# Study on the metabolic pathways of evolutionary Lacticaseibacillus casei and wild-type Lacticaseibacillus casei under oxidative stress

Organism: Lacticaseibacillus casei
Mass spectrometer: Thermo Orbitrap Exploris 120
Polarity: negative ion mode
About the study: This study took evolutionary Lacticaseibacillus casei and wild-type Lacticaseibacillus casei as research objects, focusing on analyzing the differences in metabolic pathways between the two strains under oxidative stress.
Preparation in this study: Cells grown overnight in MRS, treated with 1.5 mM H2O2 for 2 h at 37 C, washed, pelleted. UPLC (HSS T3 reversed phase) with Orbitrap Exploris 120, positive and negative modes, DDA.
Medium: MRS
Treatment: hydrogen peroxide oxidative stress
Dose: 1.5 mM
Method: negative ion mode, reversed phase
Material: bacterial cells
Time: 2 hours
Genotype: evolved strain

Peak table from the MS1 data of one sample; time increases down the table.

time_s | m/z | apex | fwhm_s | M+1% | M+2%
46 | 304.982 | 7.0e5 | 3 | - | -
46 | 254.981 | 4.4e5 | 4 | - | -
46 | 293.018 | 3.5e6 | 3 | - | -
46 | 314.886 | 1.0e6 | 3 | - | -
46 | 278.027 | 6.1e5 | 3 | - | -
46 | 325.045 | 5.4e5 | 4 | - | -
46 | 279.020 | 4.8e5 | 4 | - | -
46 | 365.053 | 4.5e5 | 3 | - | -
46 | 336.858 | 2.0e6 | 3 | - | -
46 | 369.038 | 1.3e6 | 4 | - | -
46 | 224.023 | 8.1e5 | 3 | - | -
46 | 378.072 | 6.8e5 | 5 | - | -
46 | 346.824 | 4.7e5 | 6 | - | -
46 | 97.959 | 2.4e6 | 5 | - | -
46 | 196.923 | 2.2e6 | 4 | - | -
46 | 379.069 | 2.0e6 | 3 | - | -
46 | 338.989 | 1.6e6 | 5 | - | -
46 | 352.831 | 1.4e6 | 3 | - | -
46 | 126.905 | 1.2e6 | 4 | - | -
46 | 395.064 | 9.7e5 | 2 | - | -
46 | 196.932 | 8.1e5 | 5 | - | -
46 | 241.022 | 7.2e5 | 5 | - | -
46 | 399.046 | 6.7e5 | 3 | - | -
46 | 439.875 | 5.9e5 | 2 | - | -
46 | 210.992 | 5.5e5 | 4 | - | -
46 | 263.008 | 5.0e5 | 3 | - | -
46 | 406.066 | 4.9e5 | 3 | - | -
46 | 217.909 | 4.4e5 | 4 | - | -
46 | 279.908 | 4.3e5 | 9 | - | -
47 | 218.905 | 2.2e6 | 4 | - | -
47 | 314.877 | 1.7e6 | 3 | - | -
47 | 234.880 | 1.0e6 | 4 | - | -
47 | 402.995 | 8.7e5 | 12 | - | -
47 | 430.918 | 8.3e5 | 3 | - | -
47 | 330.851 | 6.7e5 | 3 | - | -
47 | 195.927 | 4.7e5 | 3 | - | -
47 | 424.007 | 4.6e5 | 2 | - | -
47 | 528.897 | 4.2e5 | 4 | - | -
47 | 341.897 | 1.3e6 | 6 | - | -
47 | 408.946 | 8.0e5 | 3 | - | -
47 | 332.951 | 7.5e5 | 6 | - | -
47 | 540.950 | 6.1e5 | 4 | - | -
47 | 463.099 | 5.6e5 | 5 | - | -
47 | 446.892 | 5.5e5 | 5 | - | -
47 | 538.083 | 5.4e5 | 4 | - | -
47 | 242.014 | 4.9e5 | 8 | - | -
47 | 245.947 | 4.5e5 | 6 | - | -
47 | 310.979 | 2.2e6 | 6 | - | -
47 | 533.929 | 6.4e5 | 4 | - | -
47 | 348.924 | 5.4e5 | 7 | - | -
47 | 79.957 | 4.4e5 | 7 | - | -
48 | 341.909 | 7.8e5 | 7 | - | -
48 | 253.998 | 5.1e5 | 7 | - | -
48 | 328.940 | 4.9e5 | 4 | - | -
48 | 130.999 | 8.1e5 | 6 | - | -
48 | 194.027 | 7.9e5 | 6 | - | -
48 | 342.013 | 5.3e5 | 4 | - | -
48 | 420.011 | 4.7e5 | 5 | - | -
48 | 485.081 | 4.2e5 | 3 | - | -
48 | 326.943 | 3.7e6 | 5 | - | -
48 | 175.933 | 6.2e5 | 7 | - | -
48 | 442.980 | 5.0e5 | 7 | - | -
49 | 435.958 | 2.1e6 | 5 | - | -
49 | 213.002 | 1.0e6 | 6 | - | -
49 | 259.007 | 8.1e5 | 6 | - | -
49 | 268.013 | 6.3e5 | 6 | - | -
49 | 359.968 | 5.1e5 | 4 | - | -
49 | 524.979 | 4.5e5 | 3 | - | -
49 | 405.029 | 3.5e6 | 5 | 16 | -
49 | 174.041 | 6.3e5 | 8 | - | -
49 | 196.885 | 9.8e5 | 12 | - | -
49 | 342.906 | 6.9e5 | 6 | - | -
49 | 280.989 | 4.2e5 | 5 | - | -
50 | 289.068 | 8.7e5 | 7 | - | -
50 | 289.937 | 3.0e6 | 10 | - | -
50 | 279.029 | 1.2e6 | 4 | - | -
50 | 199.038 | 1.1e6 | 3 | - | -
50 | 436.962 | 5.1e5 | 5 | - | -
51 | 144.030 | 2.0e6 | 5 | - | -
51 | 248.978 | 7.7e5 | 4 | - | -
51 | 303.033 | 1.7e6 | 3 | - | -
51 | 224.948 | 9.4e5 | 3 | - | -
51 | 85.029 | 8.5e5 | 5 | - | -
51 | 424.007 | 6.9e5 | 6 | - | -
51 | 251.077 | 6.7e5 | 2 | - | -
51 | 128.035 | 3.2e6 | 1 | - | -
51 | 333.094 | 1.8e6 | 3 | - | -
51 | 208.983 | 1.8e6 | 4 | - | -
51 | 187.042 | 9.3e5 | 3 | - | -
51 | 232.975 | 7.0e5 | 3 | - | -
51 | 282.029 | 6.8e5 | 8 | - | -
51 | 146.983 | 5.5e5 | 4 | - | -
52 | 187.001 | 3.0e6 | 3 | - | -
52 | 91.004 | 1.6e6 | 17 | - | -
52 | 307.034 | 8.7e5 | 3 | - | -
52 | 151.026 | 5.4e5 | 4 | - | -
52 | 231.968 | 4.7e5 | 3 | - | -
52 | 217.012 | 1.1e6 | 3 | - | -
52 | 72.993 | 9.7e5 | 8 | - | -
52 | 565.048 | 7.9e5 | 6 | - | -
52 | 172.986 | 4.4e5 | 4 | - | -
53 | 119.035 | 3.3e6 | 2 | - | -
53 | 606.074 | 1.6e6 | 5 | 23 | -
53 | 431.140 | 4.9e5 | 4 | - | -
53 | 298.024 | 4.8e5 | 6 | - | -
53 | 224.957 | 4.5e5 | 4 | - | -
53 | 157.012 | 1.7e6 | 5 | - | -
53 | 384.984 | 8.0e5 | 7 | - | -
53 | 115.040 | 7.7e5 | 6 | - | -
53 | 240.911 | 6.7e5 | 4 | - | -
53 | 246.008 | 6.1e5 | 3 | - | -
53 | 216.099 | 4.6e5 | 2 | - | -
53 | 146.046 | 2.6e6 | 3 | - | -
53 | 226.012 | 1.2e6 | 4 | - | -
53 | 240.049 | 8.0e5 | 3 | - | -
53 | 188.949 | 7.5e5 | 5 | - | -
53 | 96.957 | 5.5e5 | 3 | - | -
53 | 190.036 | 5.3e5 | 3 | - | -
54 | 247.985 | 1.2e6 | 3 | - | -
54 | 315.131 | 5.3e5 | 3 | - | -
54 | 316.115 | 4.9e5 | 2 | - | -
54 | 235.926 | 4.5e5 | 3 | - | -
54 | 247.994 | 4.4e5 | 4 | - | -
54 | 196.023 | 6.2e5 | 4 | - | -
54 | 198.936 | 4.3e5 | 3 | - | -
55 | 71.014 | 2.8e6 | 3 | - | -
55 | 160.025 | 2.1e6 | 2 | 8 | -
55 | 163.025 | 9.8e5 | 4 | - | -
55 | 256.013 | 6.8e5 | 5 | - | -
55 | 190.928 | 6.5e5 | 3 | - | -
55 | 229.047 | 5.0e5 | 3 | - | -
55 | 113.024 | 3.5e6 | 3 | - | -
55 | 146.939 | 5.1e5 | 3 | - | -
55 | 420.010 | 1.8e6 | 2 | - | -
55 | 134.047 | 9.7e5 | 1 | - | -
55 | 526.119 | 8.4e5 | 1 | - | -
55 | 100.004 | 5.8e5 | 2 | - | -
55 | 130.015 | 5.1e5 | 2 | - | -
55 | 414.043 | 4.5e5 | 1 | - | -
55 | 233.078 | 4.4e5 | 2 | - | -
56 | 217.083 | 3.2e6 | 1 | - | -
56 | 262.093 | 2.2e6 | 1 | - | -
56 | 145.014 | 8.4e5 | 2 | - | -
56 | 361.136 | 7.5e5 | 2 | - | -
56 | 262.002 | 6.3e5 | 1 | - | -
56 | 542.069 | 6.0e5 | 1 | - | -
56 | 347.040 | 2.7e6 | 1 | - | -
56 | 460.017 | 3.6e6 | 3 | - | -
56 | 185.057 | 3.3e6 | 3 | - | -
56 | 514.071 | 1.6e6 | 1 | - | -
56 | 278.124 | 1.5e6 | 3 | - | -
56 | 215.067 | 1.4e6 | 3 | - | -
56 | 160.061 | 9.4e5 | 1 | - | -
56 | 127.004 | 8.5e5 | 1 | - | -
57 | 513.124 | 1.5e6 | 3 | - | -
57 | 328.045 | 1.5e6 | 3 | - | -
57 | 402.984 | 1.4e6 | 2 | - | -
57 | 174.041 | 1.4e6 | 3 | - | -
57 | 122.025 | 1.2e6 | 8 | - | -
57 | 647.065 | 3.7e6 | 1 | - | -
57 | 211.001 | 1.7e6 | 1 | - | -
57 | 251.077 | 1.4e6 | 3 | - | -
57 | 627.985 | 1.3e6 | 3 | - | -
57 | 709.114 | 3.4e6 | 2 | - | -
57 | 668.076 | 3.0e6 | 2 | - | -
57 | 238.003 | 2.9e6 | 5 | - | -
57 | 652.081 | 2.9e6 | 1 | - | -
57 | 652.195 | 2.1e6 | 2 | - | -
57 | 130.999 | 3.3e6 | 2 | - | -
57 | 444.023 | 3.2e6 | 3 | - | -
57 | 383.047 | 2.5e6 | 2 | - | -
57 | 426.963 | 1.1e6 | 3 | - | -
58 | 71.014 | 2.8e6 | 21 | - | -
58 | 628.992 | 2.1e6 | 2 | - | -
58 | 289.990 | 9.3e5 | 3 | - | -
58 | 421.002 | 3.5e6 | 2 | - | -
58 | 310.969 | 2.5e6 | 3 | - | -
58 | 289.937 | 1.6e6 | 6 | - | -
58 | 513.076 | 1.6e6 | 3 | - | -
58 | 442.007 | 1.3e6 | 2 | - | -
59 | 359.157 | 1.5e6 | 2 | - | -
59 | 474.184 | 1.5e6 | 2 | - | -
59 | 372.974 | 1.9e6 | 2 | - | -
59 | 373.981 | 1.5e6 | 2 | - | -
59 | 310.979 | 6.8e5 | 3 | - | -
59 | 129.032 | 2.2e6 | 2 | - | -
59 | 217.119 | 1.6e6 | 2 | - | -
59 | 440.039 | 1.6e6 | 2 | - | -
59 | 275.089 | 1.5e6 | 2 | - | -
59 | 186.041 | 1.1e6 | 2 | - | -
59 | 358.018 | 1.0e6 | 2 | - | -
59 | 280.104 | 8.6e5 | 2 | - | -
59 | 306.083 | 6.2e5 | 2 | - | -
59 | 127.004 | 5.9e5 | 3 | - | -
59 | 88.012 | 4.6e5 | 2 | - | -
60 | 247.985 | 2.0e6 | 2 | - | -
60 | 288.120 | 1.2e6 | 2 | - | -
60 | 164.012 | 9.1e5 | 2 | - | -
60 | 159.030 | 9.0e5 | 7 | - | -
60 | 262.093 | 8.4e5 | 3 | - | -
60 | 310.997 | 8.3e5 | 1 | - | -
60 | 556.237 | 7.6e5 | 2 | - | -
60 | 495.064 | 6.8e5 | 2 | - | -
60 | 141.019 | 5.2e5 | 4 | - | -
60 | 204.051 | 4.3e5 | 2 | - | -
60 | 115.004 | 2.5e6 | 3 | - | -
60 | 295.034 | 2.3e6 | 2 | - | -
60 | 78.959 | 1.6e6 | 8 | - | -
60 | 196.023 | 1.5e6 | 3 | - | -
60 | 247.994 | 1.2e6 | 2 | - | -
60 | 470.152 | 1.1e6 | 3 | - | -
60 | 357.002 | 9.4e5 | 2 | - | -
60 | 263.959 | 5.5e5 | 2 | - | -
60 | 160.062 | 2.6e6 | 3 | - | -
60 | 421.110 | 1.4e6 | 2 | - | -
60 | 180.059 | 1.4e6 | 25 | - | -
60 | 193.035 | 1.4e6 | 30 | - | -
60 | 484.216 | 1.3e6 | 3 | - | -
60 | 231.028 | 1.3e6 | 2 | - | -
60 | 313.114 | 1.2e6 | 2 | - | -
60 | 284.075 | 1.1e6 | 2 | - | -
60 | 327.131 | 9.1e5 | 2 | - | -
60 | 310.103 | 8.2e5 | 2 | - | -
60 | 336.060 | 7.3e5 | 1 | - | -
60 | 178.044 | 7.2e5 | 4 | - | -
60 | 245.078 | 6.3e5 | 3 | - | -
60 | 227.960 | 6.3e5 | 3 | - | -
60 | 600.226 | 6.1e5 | 2 | - | -
60 | 274.104 | 6.1e5 | 2 | - | -
60 | 386.168 | 5.5e5 | 2 | - | -
60 | 282.029 | 5.0e5 | 5 | - | -
60 | 275.017 | 4.8e5 | 4 | - | -
60 | 329.147 | 4.3e5 | 1 | - | -
60 | 263.968 | 4.2e5 | 2 | - | -
60 | 588.110 | 2.7e6 | 2 | 40 | -
60 | 200.056 | 5.7e5 | 2 | - | -
60 | 406.183 | 5.2e5 | 3 | - | -
61 | 471.162 | 2.7e6 | 2 | 32 | -
61 | 360.105 | 1.2e6 | 1 | - | -
61 | 240.049 | 8.8e5 | 2 | - | -
61 | 442.017 | 6.6e5 | 3 | - | -
61 | 515.175 | 6.0e5 | 3 | - | -
61 | 281.114 | 5.6e5 | 2 | - | -
61 | 440.085 | 9.1e5 | 3 | - | -
61 | 387.224 | 7.5e5 | 2 | - | -
61 | 320.129 | 7.0e5 | 2 | - | -
61 | 689.087 | 5.1e5 | 3 | - | -
61 | 614.242 | 5.1e5 | 3 | - | -
61 | 373.209 | 4.5e5 | 2 | - | -
61 | 271.986 | 4.3e5 | 1 | - | -
61 | 295.093 | 2.7e6 | 2 | 29 | -
61 | 524.104 | 1.7e6 | 3 | 26 | -
61 | 378.096 | 8.2e5 | 3 | - | -
61 | 475.098 | 5.4e5 | 2 | - | -
61 | 642.285 | 4.3e5 | 1 | - | -
61 | 338.988 | 4.2e5 | 3 | - | -
62 | 112.986 | 3.3e6 | 2 | - | -
62 | 222.044 | 1.6e6 | 3 | - | -
62 | 252.088 | 8.7e5 | 3 | - | -
62 | 483.293 | 7.0e5 | 2 | - | -
62 | 188.949 | 5.9e5 | 3 | - | -
62 | 687.167 | 5.9e5 | 3 | - | -
62 | 360.035 | 5.3e5 | 3 | - | -
62 | 290.945 | 4.9e5 | 3 | - | -
62 | 322.043 | 4.6e5 | 2 | - | -
62 | 260.125 | 1.5e6 | 2 | - | -
62 | 307.067 | 1.2e6 | 2 | - | -
62 | 281.081 | 1.1e6 | 2 | - | -
62 | 499.216 | 9.5e5 | 4 | - | -
62 | 524.248 | 8.9e5 | 2 | - | -
62 | 444.173 | 7.5e5 | 3 | - | -
62 | 151.007 | 5.7e5 | 3 | - | -
62 | 201.038 | 4.2e5 | 3 | - | -
62 | 258.146 | 2.7e6 | 2 | 18 | -
62 | 489.195 | 1.9e6 | 2 | 25 | -
62 | 538.083 | 1.6e6 | 2 | - | -
62 | 105.019 | 1.3e6 | 5 | - | -
62 | 277.033 | 1.2e6 | 6 | - | -
62 | 387.114 | 6.0e5 | 6 | - | -
62 | 181.062 | 5.2e5 | 2 | - | -
62 | 572.198 | 4.8e5 | 5 | - | -
62 | 157.012 | 4.7e5 | 3 | - | -
62 | 444.023 | 4.6e5 | 3 | - | -
62 | 303.033 | 4.3e5 | 3 | - | -
62 | 470.189 | 2.6e6 | 2 | 18 | -
62 | 286.104 | 1.5e6 | 3 | 14 | -
62 | 287.136 | 1.0e6 | 2 | - | -
62 | 187.001 | 4.5e5 | 3 | - | -
63 | 403.183 | 1.3e6 | 2 | - | -
63 | 460.205 | 6.2e5 | 3 | - | -
63 | 385.136 | 1.4e6 | 3 | - | -
63 | 799.323 | 7.7e5 | 6 | 43 | -
63 | 469.120 | 7.4e5 | 2 | - | -
63 | 873.322 | 4.5e5 | 2 | - | -
63 | 113.024 | 2.7e6 | 15 | 8 | -
63 | 360.071 | 2.0e6 | 3 | - | -
63 | 226.065 | 7.3e5 | 10 | - | -
63 | 499.180 | 5.0e5 | 3 | - | -
63 | 242.115 | 4.4e5 | 5 | - | -
64 | 231.099 | 3.4e6 | 2 | 11 | -
64 | 302.136 | 3.1e6 | 2 | 15 | -
64 | 205.035 | 1.9e6 | 3 | - | -
64 | 517.190 | 1.3e6 | 2 | - | -
64 | 187.073 | 1.2e6 | 2 | - | -
64 | 469.278 | 1.1e6 | 3 | - | -
64 | 552.290 | 9.8e5 | 2 | - | -
64 | 788.308 | 5.6e5 | 2 | - | -
64 | 264.028 | 5.4e5 | 3 | - | -
64 | 278.125 | 4.9e5 | 5 | - | -
64 | 401.131 | 4.7e5 | 3 | - | -
64 | 203.104 | 2.6e6 | 2 | - | -
64 | 230.115 | 2.0e6 | 3 | 11 | -
64 | 217.083 | 1.4e6 | 2 | - | -
64 | 146.046 | 1.1e6 | 9 | - | -
64 | 461.065 | 1.0e6 | 2 | 36 | -
64 | 217.046 | 6.8e5 | 3 | - | -
64 | 317.146 | 5.8e5 | 2 | - | -
64 | 196.061 | 5.8e5 | 2 | - | -
64 | 451.036 | 5.2e5 | 2 | - | -
64 | 383.122 | 3.6e6 | 2 | 16 | -
64 | 256.094 | 2.4e6 | 3 | 21 | -
64 | 400.147 | 1.9e6 | 3 | 22 | -
64 | 399.096 | 1.8e6 | 2 | 27 | -
64 | 515.211 | 1.6e6 | 3 | 29 | -
64 | 361.141 | 1.6e6 | 1 | - | -
64 | 185.057 | 1.6e6 | 3 | - | -
64 | 425.005 | 1.6e6 | 2 | 42 | -
64 | 596.134 | 1.6e6 | 1 | 32 | -
64 | 681.178 | 1.3e6 | 2 | 22 | -
64 | 371.121 | 1.1e6 | 3 | - | -
64 | 604.222 | 9.4e5 | 2 | 33 | -
64 | 373.173 | 8.9e5 | 3 | - | -
64 | 445.205 | 8.0e5 | 2 | - | -
64 | 556.735 | 6.5e5 | 2 | 78 | -
64 | 628.070 | 6.0e5 | 3 | - | -
64 | 163.040 | 5.9e5 | 2 | - | -
64 | 316.115 | 5.6e5 | 4 | - | -
64 | 422.157 | 5.1e5 | 1 | - | -
64 | 300.026 | 4.7e5 | 2 | - | -
64 | 332.146 | 2.2e6 | 2 | 14 | -
64 | 291.066 | 1.8e6 | 3 | 18 | -
64 | 248.054 | 1.2e6 | 3 | - | -
64 | 960.355 | 1.1e6 | 2 | 39 | -
64 | 479.674 | 1.1e6 | 2 | 67 | -
64 | 325.997 | 8.5e5 | 3 | - | -
64 | 457.661 | 7.8e5 | 2 | - | -
64 | 427.195 | 7.3e5 | 3 | - | -
64 | 312.095 | 7.1e5 | 2 | - | -
64 | 667.092 | 7.0e5 | 2 | - | -
64 | 379.136 | 6.7e5 | 2 | - | -
64 | 670.202 | 4.4e5 | 2 | - | -
64 | 373.209 | 4.3e5 | 3 | - | -
64 | 404.114 | 4.2e5 | 2 | - | -
65 | 704.238 | 1.7e6 | 2 | 31 | -
65 | 359.157 | 1.5e6 | 2 | - | -
65 | 344.110 | 1.1e6 | 3 | - | -
65 | 250.058 | 1.1e6 | 2 | - | -
65 | 661.244 | 1.0e6 | 4 | 28 | -
65 | 223.046 | 9.5e5 | 30 | - | -
65 | 149.046 | 7.6e5 | 25 | - | -
65 | 916.329 | 7.2e5 | 4 | 42 | -
65 | 401.168 | 4.3e5 | 5 | - | -
65 | 415.231 | 4.3e5 | 2 | - | -
65 | 387.225 | 4.2e5 | 2 | - | -
65 | 304.151 | 1.6e6 | 2 | - | -
65 | 487.216 | 1.2e6 | 2 | - | -
65 | 288.120 | 9.7e5 | 2 | - | -
65 | 239.067 | 7.6e5 | 3 | - | -
65 | 370.137 | 6.5e5 | 2 | - | -
65 | 531.205 | 5.3e5 | 3 | - | -
65 | 513.231 | 4.6e5 | 2 | - | -
65 | 355.044 | 1.3e6 | 2 | - | -
65 | 540.242 | 1.3e6 | 3 | 28 | -
65 | 72.993 | 1.1e6 | 7 | - | -
65 | 414.163 | 7.3e5 | 3 | - | -
65 | 343.210 | 5.7e5 | 2 | - | -
66 | 207.051 | 3.7e6 | 48 | - | -
66 | 376.066 | 3.2e6 | 3 | 16 | -
66 | 316.151 | 2.2e6 | 2 | - | -
66 | 644.253 | 1.3e6 | 2 | 49 | -
66 | 376.136 | 8.4e5 | 2 | - | -
66 | 318.167 | 7.4e5 | 2 | - | -
66 | 349.161 | 5.9e5 | 2 | - | -
66 | 429.126 | 5.3e5 | 5 | - | -
66 | 442.158 | 5.2e5 | 3 | - | -
66 | 190.928 | 5.2e5 | 6 | - | -
66 | 275.088 | 4.4e5 | 3 | - | -
66 | 130.051 | 1.8e6 | 2 | - | -
66 | 346.162 | 1.4e6 | 2 | - | -
66 | 554.078 | 1.2e6 | 2 | - | -
66 | 426.247 | 1.1e6 | 2 | - | -
66 | 287.136 | 1.0e6 | 2 | - | -
66 | 556.238 | 8.9e5 | 4 | - | -
66 | 958.375 | 7.6e5 | 2 | - | -
66 | 538.179 | 6.4e5 | 2 | - | -
66 | 620.136 | 5.7e5 | 1 | - | -
66 | 252.055 | 5.3e5 | 3 | - | -
66 | 302.100 | 4.7e5 | 4 | - | -
66 | 675.258 | 4.5e5 | 3 | - | -
66 | 325.152 | 4.5e5 | 3 | - | -
